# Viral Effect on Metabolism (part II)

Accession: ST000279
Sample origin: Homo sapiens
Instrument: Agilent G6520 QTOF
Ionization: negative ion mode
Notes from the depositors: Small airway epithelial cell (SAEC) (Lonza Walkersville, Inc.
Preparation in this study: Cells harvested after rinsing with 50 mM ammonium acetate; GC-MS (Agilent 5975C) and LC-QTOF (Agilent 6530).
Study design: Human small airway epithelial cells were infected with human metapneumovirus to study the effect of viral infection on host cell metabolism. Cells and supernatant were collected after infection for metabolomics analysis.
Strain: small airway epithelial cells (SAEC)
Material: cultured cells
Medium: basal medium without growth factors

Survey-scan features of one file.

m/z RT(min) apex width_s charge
301.234 19.67 1.1e3 35 -
345.011 19.67 1.1e3 34 -
180.996 19.67 1.1e3 20 -
286.048 19.69 1.3e3 37 -
414.251 19.69 1.1e3 29 -
473.280 19.70 2.9e3 162 -
582.370 19.70 2.2e3 156 -
391.250 19.70 1.5e3 91 -
409.280 19.70 1.4e3 17 -
249.024 19.72 2.6e3 32 -
475.300 19.72 1.3e3 41 -
192.069 19.72 1.3e3 23 -
138.940 19.74 3.3e3 436 -
365.234 19.74 1.6e3 7 1
364.237 19.75 2.0e3 174 -
116.998 19.75 1.4e3 43 -
232.178 19.75 1.3e3 51 -
220.888 19.75 1.3e3 29 -
257.925 19.75 1.1e3 26 -
330.992 19.75 1.1e3 15 -
173.077 19.75 1.1e3 39 -
417.269 19.75 1.1e3 61 -
432.265 19.77 1.8e3 154 -
487.281 19.77 1.6e3 40 -
312.986 19.77 1.3e3 52 -
205.055 19.77 1.3e3 28 -
445.291 19.77 1.1e3 15 -
519.932 19.79 2.1e3 8 -
132.997 19.79 1.4e3 27 -
402.009 19.80 2.4e3 11 -
116.072 19.80 1.1e3 73 -
291.100 19.80 1.1e3 26 -
450.315 19.82 2.2e3 49 -
365.229 19.82 1.8e3 6 -
477.328 19.82 1.5e3 39 -
480.979 19.82 1.4e3 10 -
259.922 19.82 1.1e3 13 -
291.214 19.85 1.6e3 34 -
263.038 19.87 1.5e3 60 -
624.406 19.87 1.2e3 48 -
564.944 19.89 1.1e3 12 -
526.920 19.90 1.9e3 12 -
542.899 19.92 1.7e3 12 -
766.075 19.92 1.4e3 9 1
520.918 19.94 2.8e3 13 -
176.974 19.94 1.2e3 7 -
198.954 19.94 1.1e3 30 -
176.931 19.95 1.4e3 23 -
505.462 19.97 1.5e3 7 -
234.923 19.97 1.4e3 40 -
271.082 19.97 1.2e3 12 -
158.926 20.00 3.2e3 33 -
544.945 20.04 2.3e3 32 -
625.939 20.04 1.2e3 21 -
123.034 20.04 1.1e3 16 -
427.024 20.05 2.5e3 33 -
760.193 20.05 2.0e3 26 1
661.901 20.05 1.4e3 27 -
754.045 20.05 1.1e3 27 -
137.937 20.05 1.1e3 44 -
392.903 20.07 3.3e3 22 -
408.010 20.07 2.3e3 29 -
517.473 20.07 2.0e3 23 -
545.944 20.07 1.6e3 34 -
528.460 20.07 1.4e3 11 -
176.933 20.09 1.2e3 15 -
535.953 20.09 1.2e3 25 -
546.945 20.09 1.1e3 27 -
588.974 20.10 1.4e3 28 -
311.470 20.12 1.6e3 20 -
932.286 20.12 1.4e3 37 1
581.899 20.12 1.1e3 35 -
645.924 20.14 1.5e3 30 1
264.476 20.14 1.1e3 21 -
447.999 20.15 3.1e3 33 -
609.956 20.15 1.1e3 23 -
623.943 20.17 2.3e3 28 -
186.978 20.17 1.7e3 32 -
521.001 20.17 1.5e3 32 -
214.909 20.17 1.1e3 9 -
354.855 20.17 1.1e3 48 -
567.921 20.17 1.1e3 14 -
547.943 20.19 1.9e3 31 -
589.974 20.19 1.3e3 32 -
237.090 20.19 1.3e3 22 -
516.021 20.20 1.5e3 31 -
409.279 20.30 1.3e3 139 -
450.311 20.32 1.8e3 17 -
335.900 20.32 1.2e3 30 -
286.912 20.34 1.9e3 62 -
489.273 20.34 1.4e3 19 -
237.092 20.35 1.1e3 21 -
249.024 20.37 2.4e3 22 -
365.233 20.40 1.6e3 35 -
359.202 20.40 1.1e3 28 -
255.022 20.45 1.2e3 17 -
301.236 20.45 1.2e3 57 -
276.222 20.47 2.7e3 180 -
270.884 20.49 1.3e3 28 -
171.138 20.50 1.6e3 108 -
